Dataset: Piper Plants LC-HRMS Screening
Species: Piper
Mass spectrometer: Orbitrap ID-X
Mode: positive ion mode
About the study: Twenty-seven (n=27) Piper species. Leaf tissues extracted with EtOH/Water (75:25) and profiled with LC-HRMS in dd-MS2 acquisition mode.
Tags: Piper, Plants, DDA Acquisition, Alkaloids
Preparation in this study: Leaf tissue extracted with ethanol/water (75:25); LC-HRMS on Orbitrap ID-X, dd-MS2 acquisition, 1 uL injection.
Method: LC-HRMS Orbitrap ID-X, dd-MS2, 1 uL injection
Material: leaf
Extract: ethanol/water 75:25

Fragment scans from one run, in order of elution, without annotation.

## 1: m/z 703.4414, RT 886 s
81.0350 ... 16%; 81.0714 ... 28%; 83.0868 ... 11%; 89.0545 ... 14%; 89.0615 ... 100%; 91.0557 ... 13%; 93.0717 ... 28%; 95.0505 ... 10%;
95.0875 ... 23%; 105.0715 ... 13%; 107.0878 ... 16%; 109.1032 ... 14%; 129.0722 ... 12%; 131.0872 ... 11%; 133.0887 ... 52%; 147.1199 ... 15%;
171.1201 ... 13%; 335.2660 ... 17%

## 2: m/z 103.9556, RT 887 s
58.0650 ... 29%; 60.0807 ... 66%; 62.9289 ... 100%

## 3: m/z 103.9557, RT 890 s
58.0651 ... 44%; 60.0807 ... 78%; 62.9289 ... 100%

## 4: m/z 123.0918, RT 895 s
52.9907 ... 1%; 53.0385 ... 2%; 55.0542 ... 4%; 65.0385 ... 2%; 67.0415 ... 5%; 67.0541 ... 5%; 77.0384 ... 1%; 79.0541 ... 6%;
80.0493 ... 3%; 80.0575 ... 5%; 81.0697 ... 7%; 82.0650 ... 30%; 95.0491 ... 1%; 95.0855 ... 1%; 106.0654 ... 1%; 108.0682 ... 2%;
108.0765 ... 2%; 123.0916 ... 100%

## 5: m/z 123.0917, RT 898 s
53.0386 ... 2%; 54.0335 ... 1%; 55.0541 ... 6%; 65.0384 ... 2%; 67.0415 ... 5%; 67.0541 ... 3%; 79.0541 ... 5%; 80.0492 ... 3%;
80.0574 ... 5%; 80.8735 ... 1%; 81.0697 ... 6%; 82.0650 ... 29%; 96.0809 ... 1%; 107.0681 ... 1%; 108.0683 ... 3%; 108.0767 ... 2%;
123.0916 ... 100%

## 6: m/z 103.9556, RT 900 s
58.0651 ... 33%; 60.0807 ... 65%; 62.9289 ... 100%

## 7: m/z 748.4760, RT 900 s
95.0868 ... 6%; 109.1028 ... 4%; 111.0457 ... 9%; 135.1190 ... 4%; 137.0618 ... 52%; 147.1193 ... 5%; 161.0992 ... 4%; 175.1144 ... 5%;
203.1829 ... 12%; 221.1940 ... 6%; 231.1786 ... 24%; 249.1892 ... 23%; 277.1850 ... 100%; 295.1958 ... 11%; 313.2796 ... 17%; 320.2282 ... 9%;
351.2224 ... 7%; 589.4560 ... 11%

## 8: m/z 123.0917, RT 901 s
53.0385 ... 1%; 54.0418 ... 1%; 55.0541 ... 6%; 65.0385 ... 2%; 67.0414 ... 6%; 67.0540 ... 4%; 79.0540 ... 5%; 80.0493 ... 2%;
80.0573 ... 5%; 81.0697 ... 7%; 82.0649 ... 32%; 95.0489 ... 1%; 95.0856 ... 1%; 96.0811 ... 1%; 106.0649 ... 1%; 108.0678 ... 2%;
108.0763 ... 2%; 123.0914 ... 100%

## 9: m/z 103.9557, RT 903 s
58.0654 ... 37%; 60.0810 ... 65%; 62.9293 ... 100%

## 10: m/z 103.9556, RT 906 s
58.0650 ... 34%; 60.0806 ... 73%; 62.9289 ... 100%; 94.0834 ... 4%

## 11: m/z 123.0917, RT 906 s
53.0386 ... 2%; 55.0541 ... 6%; 65.0384 ... 2%; 67.0415 ... 5%; 67.0540 ... 4%; 79.0541 ... 5%; 80.0494 ... 3%; 80.0574 ... 6%;
81.0697 ... 5%; 82.0650 ... 29%; 95.0491 ... 1%; 95.0857 ... 1%; 96.0807 ... 1%; 106.0654 ... 1%; 107.0685 ... 1%; 108.0680 ... 2%;
108.0761 ... 2%; 123.0916 ... 100%

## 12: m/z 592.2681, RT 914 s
459.2191 ... 100%; 460.2269 ... 23%; 461.2346 ... 8%; 473.2348 ... 3%; 487.2516 ... 2%; 491.2463 ... 9%; 492.2532 ... 11%; 505.2271 ... 6%;
517.2256 ... 6%; 519.2406 ... 19%; 520.2556 ... 2%; 532.2487 ... 7%; 533.2556 ... 83%; 533.3461 ... 4%; 560.2450 ... 4%; 577.2467 ... 7%;
592.2692 ... 25%

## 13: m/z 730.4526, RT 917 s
92.9888 ... 4%; 95.0865 ... 9%; 107.0508 ... 21%; 149.0619 ... 18%; 163.1146 ... 10%; 184.0765 ... 10%; 205.1235 ... 7%; 217.0731 ... 6%;
219.1785 ... 37%; 259.1731 ... 6%; 295.1209 ... 7%; 323.1183 ... 100%; 379.1804 ... 7%; 443.1789 ... 35%; 471.1738 ... 32%; 591.9462 ... 3%

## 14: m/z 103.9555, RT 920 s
58.0650 ... 34%; 60.0806 ... 80%; 62.9289 ... 100%

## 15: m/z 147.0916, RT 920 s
64.9271 ... 100%; 79.0541 ... 3%; 105.9537 ... 13%; 123.9644 ... 6%; 147.0918 ... 10%

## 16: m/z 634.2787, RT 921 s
441.1688 ... 9%; 445.2036 ... 6%; 473.1983 ... 73%; 474.2068 ... 14%; 475.2142 ... 13%; 487.2147 ... 8%; 501.2000 ... 12%; 502.2370 ... 7%;
515.2095 ... 5%; 533.2203 ... 78%; 547.2482 ... 6%; 559.2357 ... 5%; 574.2584 ... 16%; 575.2668 ... 100%; 591.2612 ... 5%; 602.2535 ... 16%;
619.2556 ... 7%; 634.2809 ... 7%

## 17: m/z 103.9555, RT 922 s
58.0650 ... 29%; 60.0806 ... 73%; 62.9289 ... 100%

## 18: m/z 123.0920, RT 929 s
53.0384 ... 2%; 54.0337 ... 1%; 55.0541 ... 5%; 65.0384 ... 2%; 67.0415 ... 5%; 67.0540 ... 3%; 79.0541 ... 4%; 80.0492 ... 2%;
80.0574 ... 5%; 81.0696 ... 4%; 82.0649 ... 31%; 95.0488 ... 1%; 108.0680 ... 3%; 108.0762 ... 2%; 123.0915 ... 100%

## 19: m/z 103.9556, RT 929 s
56.0492 ... 6%; 58.0650 ... 37%; 60.0806 ... 83%; 62.9289 ... 100%

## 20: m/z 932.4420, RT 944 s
117.0096 ... 22%; 119.0851 ... 100%; 181.0257 ... 17%; 215.0465 ... 14%; 313.2741 ... 13%; 333.1241 ... 17%; 335.2588 ... 8%; 361.0599 ... 18%;
375.1348 ... 6%; 393.1462 ... 88%; 433.1771 ... 26%; 439.1067 ... 21%; 479.1376 ... 11%; 493.2130 ... 23%; 511.2236 ... 44%; 539.1742 ... 10%;
557.1837 ... 39%; 764.5609 ... 8%

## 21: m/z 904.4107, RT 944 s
117.0097 ... 18%; 119.0855 ... 100%; 181.0264 ... 20%; 215.0466 ... 16%; 237.1132 ... 19%; 333.1252 ... 14%; 361.0591 ... 13%; 393.1476 ... 89%;
433.1777 ... 29%; 439.1065 ... 20%; 493.2166 ... 21%; 511.2260 ... 49%; 546.2253 ... 14%; 547.2310 ... 14%; 548.2313 ... 12%; 557.1875 ... 38%;
607.2457 ... 18%; 764.5674 ... 31%

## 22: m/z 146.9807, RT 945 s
64.9271 ... 100%; 79.0541 ... 3%; 105.9537 ... 13%; 123.9643 ... 6%

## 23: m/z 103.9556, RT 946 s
56.0495 ... 7%; 58.0650 ... 30%; 60.0807 ... 69%; 62.9289 ... 100%

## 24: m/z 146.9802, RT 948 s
64.9271 ... 100%; 79.0541 ... 3%; 105.9538 ... 13%; 123.9645 ... 6%

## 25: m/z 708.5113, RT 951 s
184.0762 ... 3%; 383.1480 ... 4%; 439.2117 ... 26%; 495.1510 ... 2%; 495.2748 ... 100%; 551.3392 ... 40%; 607.4018 ... 7%

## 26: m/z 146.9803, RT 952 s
64.9272 ... 100%; 79.0542 ... 3%; 105.9538 ... 8%; 123.9645 ... 11%

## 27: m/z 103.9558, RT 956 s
56.0494 ... 5%; 58.0650 ... 26%; 60.0806 ... 90%; 62.9289 ... 100%

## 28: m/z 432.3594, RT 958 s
150.0677 ... 28%; 151.0754 ... 100%; 152.0826 ... 11%; 164.0833 ... 5%; 175.0757 ... 4%; 177.0912 ... 4%; 191.1068 ... 31%; 205.1225 ... 3%;
414.3494 ... 2%; 432.3597 ... 7%

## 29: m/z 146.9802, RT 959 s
64.9272 ... 100%; 79.0542 ... 3%; 105.9538 ... 13%; 123.9645 ... 7%

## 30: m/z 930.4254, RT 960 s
115.9644 ... 4%; 119.0855 ... 100%; 164.0715 ... 5%; 175.1411 ... 5%; 198.1289 ... 5%; 200.0992 ... 5%; 311.2957 ... 17%; 377.0562 ... 13%;
495.1341 ... 7%; 571.1664 ... 23%; 611.1876 ... 8%; 649.2166 ... 32%; 689.2436 ... 34%; 729.2718 ... 17%; 807.3276 ... 9%; 809.2010 ... 7%

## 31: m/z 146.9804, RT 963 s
64.9271 ... 100%; 79.0541 ... 3%; 105.9537 ... 13%; 123.9643 ... 7%

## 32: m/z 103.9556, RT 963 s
58.0649 ... 21%; 60.0806 ... 77%; 62.9289 ... 100%

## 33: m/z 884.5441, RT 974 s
473.1982 ... 23%; 474.2060 ... 17%; 475.2143 ... 3%; 500.2215 ... 5%; 505.2246 ... 4%; 506.2319 ... 8%; 517.2240 ... 12%; 530.2320 ... 6%;
533.2194 ... 48%; 534.2274 ... 6%; 545.2194 ... 100%; 546.2266 ... 9%; 547.2351 ... 60%; 573.2147 ... 4%; 574.2216 ... 8%; 591.2253 ... 4%;
605.2409 ... 50%; 606.2487 ... 36%

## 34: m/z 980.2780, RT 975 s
149.0445 ... 89%; 167.0551 ... 31%; 221.0846 ... 69%; 225.0430 ... 57%; 227.0220 ... 19%; 239.0950 ... 56%; 281.0514 ... 50%; 282.0523 ... 23%;
285.0102 ... 52%; 286.0109 ... 19%; 299.0620 ... 100%; 300.0630 ... 40%; 341.0185 ... 32%; 344.9760 ... 32%; 355.0699 ... 34%; 356.0703 ... 24%;
359.0283 ... 85%; 360.0287 ... 43%

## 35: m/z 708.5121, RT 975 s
89.0603 ... 3%; 90.8591 ... 2%; 140.0525 ... 2%; 318.2444 ... 2%; 327.0927 ... 2%; 383.1461 ... 3%; 384.1503 ... 4%; 439.2119 ... 14%;
440.2145 ... 21%; 454.0772 ... 2%; 495.2751 ... 45%; 496.1928 ... 2%; 496.2782 ... 100%; 551.3380 ... 10%; 552.3421 ... 42%; 608.4077 ... 9%

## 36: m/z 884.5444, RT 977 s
473.1970 ... 22%; 474.2048 ... 17%; 475.2123 ... 4%; 500.2192 ... 4%; 506.2306 ... 9%; 517.2227 ... 13%; 519.2069 ... 4%; 530.2313 ... 6%;
533.2183 ... 47%; 534.2259 ... 6%; 545.2179 ... 100%; 546.2267 ... 8%; 547.2337 ... 55%; 573.2133 ... 5%; 574.2213 ... 8%; 577.2413 ... 3%;
605.2396 ... 45%; 606.2473 ... 31%

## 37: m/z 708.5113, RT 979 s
89.0615 ... 2%; 383.1495 ... 5%; 439.2139 ... 27%; 495.1534 ... 3%; 495.1897 ... 5%; 495.2776 ... 100%; 551.3413 ... 41%; 607.4044 ... 6%

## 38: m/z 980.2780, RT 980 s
149.0445 ... 87%; 167.0553 ... 29%; 221.0843 ... 68%; 222.0848 ... 20%; 225.0430 ... 53%; 239.0948 ... 46%; 259.1690 ... 18%; 281.0516 ... 56%;
285.0100 ... 44%; 299.0617 ... 100%; 300.0621 ... 42%; 341.0176 ... 33%; 342.0175 ... 19%; 344.9761 ... 27%; 355.0697 ... 30%; 356.0695 ... 20%;
359.0278 ... 80%; 360.0284 ... 46%

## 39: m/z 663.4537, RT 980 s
327.0791 ... 3%; 383.1403 ... 16%; 439.2031 ... 48%; 495.2654 ... 100%; 551.3273 ... 14%; 663.4603 ... 4%

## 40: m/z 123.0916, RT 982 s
53.0386 ... 1%; 55.0541 ... 5%; 65.0384 ... 2%; 67.0415 ... 5%; 67.0540 ... 2%; 79.0540 ... 4%; 80.0493 ... 3%; 80.0574 ... 5%;
81.0697 ... 3%; 82.0649 ... 31%; 96.0806 ... 1%; 107.0682 ... 1%; 108.0681 ... 2%; 108.0762 ... 2%; 123.0915 ... 100%

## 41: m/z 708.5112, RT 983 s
89.0608 ... 4%; 383.1473 ... 4%; 439.2111 ... 22%; 495.1471 ... 2%; 495.1898 ... 3%; 495.2739 ... 100%; 551.3377 ... 35%; 607.4012 ... 8%

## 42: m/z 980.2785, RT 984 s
149.0450 ... 100%; 167.0558 ... 29%; 221.0852 ... 67%; 225.0435 ... 52%; 239.0959 ... 48%; 281.0515 ... 48%; 283.0495 ... 15%; 285.0110 ... 39%;
299.0626 ... 98%; 300.0632 ... 34%; 301.0601 ... 28%; 341.0187 ... 27%; 344.9778 ... 25%; 355.0710 ... 26%; 357.0683 ... 17%; 359.0291 ... 74%;
360.0288 ... 33%; 361.0266 ... 33%

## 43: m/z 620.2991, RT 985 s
459.2192 ... 100%; 460.2273 ... 13%; 461.2344 ... 9%; 473.2354 ... 4%; 487.2177 ... 8%; 488.2574 ... 3%; 491.2450 ... 3%; 492.2525 ... 3%;
501.2309 ... 3%; 519.2411 ... 63%; 533.2604 ... 5%; 545.2554 ... 7%; 560.2786 ... 14%; 561.2871 ... 91%; 577.2795 ... 4%; 588.2744 ... 21%;
605.2775 ... 12%; 620.3009 ... 29%

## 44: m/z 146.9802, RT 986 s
64.9271 ... 100%; 79.0541 ... 4%; 105.9537 ... 8%; 123.9643 ... 11%

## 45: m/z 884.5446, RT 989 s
473.1980 ... 22%; 474.2062 ... 17%; 475.2138 ... 4%; 500.2209 ... 5%; 505.2256 ... 3%; 506.2316 ... 8%; 517.2243 ... 13%; 530.2313 ... 6%;
533.2193 ... 44%; 534.2266 ... 7%; 545.2192 ... 100%; 546.2276 ... 6%; 547.2350 ... 55%; 573.2137 ... 4%; 574.2220 ... 7%; 591.2250 ... 4%;
605.2411 ... 47%; 606.2486 ... 33%

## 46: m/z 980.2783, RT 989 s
149.0446 ... 71%; 167.0552 ... 24%; 221.0844 ... 59%; 225.0428 ... 51%; 227.0219 ... 14%; 239.0948 ... 46%; 268.9782 ... 12%; 281.0511 ... 53%;
283.0310 ... 7%; 285.0097 ... 43%; 299.0618 ... 100%; 324.9861 ... 11%; 341.0173 ... 32%; 344.9756 ... 31%; 355.0690 ... 34%; 359.0277 ... 89%;
415.0361 ... 18%; 418.9947 ... 13%

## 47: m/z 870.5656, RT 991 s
459.2169 ... 62%; 460.2258 ... 25%; 491.2445 ... 9%; 492.2513 ... 22%; 503.2456 ... 8%; 505.2239 ... 10%; 519.2384 ... 70%; 520.2459 ... 18%;
531.2380 ... 91%; 532.2463 ... 12%; 533.2540 ... 78%; 548.2790 ... 9%; 549.2495 ... 5%; 560.2408 ... 15%; 577.2460 ... 8%; 591.2602 ... 41%;
592.2675 ... 100%; 870.5599 ... 6%

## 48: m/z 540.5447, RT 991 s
87.0437 ... 4%; 89.0592 ... 100%; 133.0854 ... 56%; 177.1119 ... 8%; 239.1479 ... 2%; 281.2945 ... 2%; 282.2793 ... 11%; 283.2824 ... 33%;
284.2852 ... 37%; 285.2884 ... 15%; 300.3084 ... 3%; 301.3112 ... 4%; 327.2007 ... 2%

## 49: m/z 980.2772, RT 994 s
149.0448 ... 70%; 167.0556 ... 26%; 221.0848 ... 66%; 225.0433 ... 54%; 227.0225 ... 13%; 239.0953 ... 43%; 268.9789 ... 13%; 281.0517 ... 53%;
285.0102 ... 43%; 299.0621 ... 100%; 324.9869 ... 10%; 341.0182 ... 34%; 344.9763 ... 29%; 355.0697 ... 33%; 359.0284 ... 92%; 400.9845 ... 7%;
415.0375 ... 18%; 418.9955 ... 11%

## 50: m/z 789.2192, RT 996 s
109.1009 ... 4%; 109.9774 ... 3%; 119.0578 ... 4%; 184.0732 ... 11%; 288.7043 ... 6%; 291.1147 ... 12%; 292.1199 ... 7%; 310.2456 ... 7%;
347.1773 ... 22%; 348.1816 ... 24%; 449.9797 ... 6%; 458.3110 ... 6%; 561.2863 ... 100%; 621.3076 ... 82%

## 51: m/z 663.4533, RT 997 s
327.0789 ... 3%; 383.1414 ... 14%; 439.2038 ... 50%; 495.2660 ... 100%; 551.3279 ... 13%

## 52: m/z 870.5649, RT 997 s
459.2171 ... 57%; 460.2249 ... 25%; 491.2446 ... 6%; 492.2505 ... 20%; 503.2425 ... 8%; 505.2239 ... 10%; 516.2499 ... 7%; 519.2380 ... 61%;
520.2455 ... 15%; 531.2377 ... 78%; 532.2457 ... 11%; 533.2534 ... 67%; 548.2767 ... 7%; 560.2402 ... 11%; 577.2423 ... 9%; 591.2587 ... 39%;
592.2667 ... 100%; 870.5617 ... 5%

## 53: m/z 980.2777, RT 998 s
149.0447 ... 67%; 167.0554 ... 25%; 221.0846 ... 58%; 225.0431 ... 46%; 227.0224 ... 13%; 239.0952 ... 41%; 268.9788 ... 12%; 281.0515 ... 46%;
285.0100 ... 43%; 299.0622 ... 100%; 324.9862 ... 9%; 341.0178 ... 34%; 344.9760 ... 27%; 355.0698 ... 35%; 359.0283 ... 86%; 400.9850 ... 7%;
415.0367 ... 14%; 418.9953 ... 13%

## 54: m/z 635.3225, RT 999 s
100.1119 ... 3%; 139.0764 ... 3%; 239.0122 ... 3%; 459.2189 ... 6%; 460.2239 ... 18%; 461.2312 ... 8%; 532.2491 ... 4%; 533.2585 ... 6%;
534.2559 ... 6%; 561.2874 ... 100%; 562.2915 ... 15%; 563.3032 ... 19%; 575.2657 ... 11%; 589.2766 ... 6%; 607.2961 ... 5%; 635.3239 ... 69%

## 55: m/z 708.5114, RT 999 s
89.0608 ... 3%; 133.0882 ... 2%; 383.1476 ... 4%; 439.2112 ... 27%; 495.1519 ... 3%; 495.1894 ... 4%; 495.2743 ... 100%; 551.3383 ... 39%;
607.4013 ... 7%

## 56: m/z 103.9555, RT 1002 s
58.0650 ... 29%; 60.0806 ... 100%; 62.9289 ... 55%; 89.1043 ... 5%

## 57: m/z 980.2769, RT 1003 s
149.0448 ... 69%; 167.0554 ... 26%; 221.0846 ... 59%; 225.0431 ... 50%; 227.0223 ... 13%; 239.0950 ... 40%; 268.9787 ... 13%; 281.0516 ... 53%;
283.0299 ... 6%; 285.0099 ... 47%; 299.0620 ... 100%; 324.9867 ... 9%; 341.0177 ... 31%; 344.9760 ... 33%; 355.0695 ... 34%; 359.0279 ... 90%;
415.0368 ... 15%; 418.9952 ... 12%

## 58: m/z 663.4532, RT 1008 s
327.0777 ... 5%; 383.1417 ... 14%; 439.2037 ... 49%; 495.2659 ... 100%; 551.3282 ... 12%

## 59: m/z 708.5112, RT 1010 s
89.0608 ... 3%; 383.1478 ... 6%; 439.2109 ... 25%; 495.1485 ... 2%; 495.1886 ... 3%; 495.2739 ... 100%; 551.3378 ... 37%; 607.4019 ... 7%

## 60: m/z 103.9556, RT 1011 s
58.0650 ... 26%; 60.0806 ... 100%; 62.9289 ... 48%

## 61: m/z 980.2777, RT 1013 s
149.0448 ... 76%; 167.0555 ... 26%; 221.0847 ... 65%; 225.0432 ... 47%; 227.0222 ... 16%; 239.0951 ... 45%; 268.9788 ... 14%; 281.0516 ... 50%;
285.0098 ... 39%; 299.0620 ... 100%; 324.9857 ... 9%; 335.2582 ... 7%; 341.0173 ... 33%; 344.9757 ... 31%; 355.0694 ... 36%; 359.0278 ... 90%;
415.0363 ... 17%; 418.9949 ... 14%

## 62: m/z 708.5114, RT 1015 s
89.0608 ... 3%; 383.1476 ... 4%; 439.2111 ... 26%; 495.1488 ... 3%; 495.1888 ... 3%; 495.2740 ... 100%; 551.3378 ... 40%; 607.4011 ... 7%

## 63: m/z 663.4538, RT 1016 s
327.0772 ... 3%; 383.1411 ... 12%; 439.2033 ... 50%; 495.2653 ... 100%; 551.3271 ... 13%; 663.4615 ... 2%

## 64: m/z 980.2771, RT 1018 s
149.0448 ... 73%; 167.0554 ... 27%; 221.0845 ... 62%; 225.0431 ... 45%; 227.0221 ... 13%; 239.0948 ... 48%; 268.9781 ... 13%; 281.0514 ... 50%;
285.0098 ... 42%; 299.0617 ... 100%; 324.9865 ... 10%; 341.0172 ... 32%; 344.9755 ... 30%; 355.0693 ... 39%; 359.0277 ... 92%; 400.9839 ... 7%;
415.0359 ... 16%; 418.9946 ... 15%

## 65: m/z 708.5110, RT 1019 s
383.1467 ... 4%; 439.2108 ... 25%; 495.1482 ... 2%; 495.1885 ... 3%; 495.2738 ... 100%; 551.3376 ... 40%; 607.4005 ... 7%

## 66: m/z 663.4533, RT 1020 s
327.0791 ... 3%; 383.1411 ... 13%; 439.2038 ... 48%; 495.2660 ... 100%; 551.3278 ... 12%

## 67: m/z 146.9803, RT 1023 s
64.9271 ... 100%; 79.0540 ... 4%; 105.9536 ... 9%; 123.9643 ... 12%

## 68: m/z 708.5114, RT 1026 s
383.1471 ... 4%; 384.1519 ... 5%; 439.2120 ... 16%; 440.2144 ... 26%; 495.2747 ... 51%; 496.1898 ... 3%; 496.2783 ... 100%; 551.3384 ... 15%;
552.3421 ... 50%; 607.3999 ... 2%; 608.4053 ... 8%

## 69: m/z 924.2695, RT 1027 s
149.0450 ... 29%; 167.0558 ... 10%; 221.0844 ... 6%; 223.0641 ... 25%; 225.0432 ... 23%; 227.0225 ... 7%; 239.0950 ... 6%; 268.9788 ... 31%;
281.0517 ... 32%; 285.0104 ... 93%; 299.0622 ... 72%; 303.0213 ... 8%; 324.9868 ... 8%; 341.0181 ... 35%; 342.9977 ... 7%; 344.9763 ... 6%;
355.0699 ... 100%; 359.0284 ... 88%

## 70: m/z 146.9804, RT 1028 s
64.9271 ... 100%; 79.0541 ... 3%; 105.9537 ... 8%; 123.9643 ... 11%

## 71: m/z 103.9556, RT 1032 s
58.0650 ... 27%; 60.0806 ... 100%; 62.9289 ... 49%

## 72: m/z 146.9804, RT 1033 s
64.9271 ... 100%; 79.0541 ... 4%; 105.9537 ... 12%; 123.9643 ... 6%

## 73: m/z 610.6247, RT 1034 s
89.0595 ... 3%; 281.2940 ... 17%; 282.2785 ... 58%; 283.2818 ... 98%; 284.2846 ... 51%; 299.3042 ... 16%; 300.3077 ... 22%; 301.3107 ... 13%;
309.3251 ... 13%; 310.3102 ... 41%; 311.3128 ... 100%; 312.3155 ... 58%; 327.3353 ... 13%; 328.3387 ... 21%; 329.3416 ... 15%

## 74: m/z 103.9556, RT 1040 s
58.0654 ... 29%; 59.0730 ... 7%; 60.0810 ... 100%; 62.9293 ... 33%
